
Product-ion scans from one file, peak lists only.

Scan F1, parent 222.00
mz 77.000 intens 34.0
mz 172.000 intens 100.0
